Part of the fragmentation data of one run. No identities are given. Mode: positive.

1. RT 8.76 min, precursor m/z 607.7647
175.136(0.52) 186.127(0.37) 604.408(0.47) 605.423(1.00)

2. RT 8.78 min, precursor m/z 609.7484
117.094(0.03) 313.206(0.02) 409.774(0.02) 447.309(0.03) 563.378(0.02) 607.403(0.02) 609.749(1.00)

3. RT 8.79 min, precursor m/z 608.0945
117.095(1.00) 605.424(0.70) 606.431(0.45)

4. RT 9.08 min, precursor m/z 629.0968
117.095(0.06) 175.132(0.02) 223.064(0.02) 225.048(0.02) 233.170(0.03) 281.052(0.02) 285.011(0.03) 299.066(0.03) 300.062(0.02) 331.208(0.01) 355.068(0.05) 356.070(0.02) 359.025(0.02) 389.259(0.02) 621.425(0.02) 627.549(0.02) 629.097(1.00)

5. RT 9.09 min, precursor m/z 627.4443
117.094(0.27) 123.057(0.12) 175.137(0.48) 186.128(0.22) 223.068(0.23) 233.182(0.17) 285.016(0.12) 299.064(0.12) 313.209(0.17) 355.074(0.29) 389.256(0.20) 429.099(0.11) 624.036(1.00)

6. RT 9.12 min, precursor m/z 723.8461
175.135(0.82) 186.127(1.00) 244.167(0.88)

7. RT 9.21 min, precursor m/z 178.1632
91.058(0.04) 134.098(0.06) 135.108(0.06) 148.117(0.13) 149.124(1.00) 150.126(0.08) 178.163(0.46)

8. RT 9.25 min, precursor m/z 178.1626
134.102(0.08) 135.108(0.05) 148.118(0.12) 149.124(1.00) 150.126(0.07) 178.163(0.58)

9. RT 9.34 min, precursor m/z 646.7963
117.095(0.59) 175.137(0.39) 233.175(0.19) 313.200(0.23) 389.253(0.20) 583.892(0.19) 608.334(0.18) 608.418(1.00) 609.422(0.64)

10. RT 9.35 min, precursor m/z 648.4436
117.096(0.04) 175.135(0.03) 186.128(0.05) 233.177(0.03) 429.292(0.02) 608.421(0.13) 609.425(0.08) 646.428(0.03) 648.444(1.00)

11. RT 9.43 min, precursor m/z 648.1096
80.953(0.01) 115.079(0.01) 117.095(0.06) 175.138(0.04) 186.129(0.02) 215.148(0.02) 233.179(0.02) 244.168(0.01) 291.219(0.02) 313.201(0.02) 371.237(0.01) 380.247(0.01) 409.267(0.01) 447.290(0.01) 525.351(0.01) 545.360(0.01) 608.421(0.01) 621.420(0.02) 646.445(0.02) 648.109(1.00)

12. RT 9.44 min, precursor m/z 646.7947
115.081(0.21) 117.096(1.00) 175.138(0.78) 186.128(0.55) 215.149(0.41) 233.182(0.37) 313.200(0.44) 331.212(0.23) 389.253(0.28) 429.281(0.30) 447.300(0.22) 505.334(0.27) 608.422(0.47) 621.421(0.43)

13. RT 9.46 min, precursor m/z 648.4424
80.953(0.01) 117.096(0.04) 157.109(0.01) 175.138(0.02) 233.175(0.01) 313.198(0.02) 371.244(0.01) 389.250(0.01) 447.295(0.01) 545.368(0.02) 563.362(0.01) 608.421(0.01) 646.423(0.01) 646.932(0.01) 648.444(1.00)

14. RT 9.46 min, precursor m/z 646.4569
81.036(0.60) 117.097(0.85) 157.109(0.61) 175.135(1.00) 186.126(0.32) 215.144(0.32) 233.175(0.45) 255.162(0.35) 313.200(0.42) 331.209(0.28) 380.247(0.47) 389.251(0.59) 467.315(0.31) 505.333(0.29) 545.369(0.44) 621.413(0.44)

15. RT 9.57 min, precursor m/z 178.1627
134.099(0.07) 135.109(0.05) 148.117(0.14) 149.124(1.00) 150.127(0.07) 178.163(0.47)

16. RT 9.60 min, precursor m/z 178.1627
134.100(0.12) 135.106(0.04) 136.115(0.03) 148.116(0.19) 149.124(1.00) 150.128(0.10) 178.163(0.56)

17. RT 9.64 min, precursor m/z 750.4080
158.967(0.04) 206.899(0.04) 216.925(0.11) 218.921(0.06) 226.956(0.12) 709.380(1.00) 710.384(0.48) 711.384(0.41) 712.384(0.16) 713.388(0.04) 747.495(0.03)

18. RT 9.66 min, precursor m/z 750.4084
216.924(0.10) 226.955(0.13) 709.296(0.05) 709.380(1.00) 710.385(0.39) 711.380(0.44) 712.387(0.14)

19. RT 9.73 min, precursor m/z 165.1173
66.040(0.08) 83.066(0.10) 107.065(0.44) 108.067(0.05) 123.083(0.06) 124.091(1.00) 125.089(0.11) 148.093(0.08) 149.085(0.06)

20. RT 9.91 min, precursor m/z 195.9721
107.054(0.27) 118.927(0.13) 126.975(0.05) 135.049(0.39) 136.935(0.21) 152.909(0.14) 154.945(0.22) 162.904(0.14) 170.917(0.64) 171.920(0.05) 172.920(0.08) 172.956(0.18) 180.914(0.29) 188.928(1.00) 190.931(0.14) 190.966(0.09) 192.920(0.06) 193.934(0.11)

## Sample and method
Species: Staphylococcus aureus
Acquired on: maXis
Preparation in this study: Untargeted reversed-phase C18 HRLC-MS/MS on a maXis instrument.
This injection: method: RP-C18 untargeted HRLC-MS/MS, maXis; medium: CA-MHB
Dataset: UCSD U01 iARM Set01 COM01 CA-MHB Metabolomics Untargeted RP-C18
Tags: UCSD U01
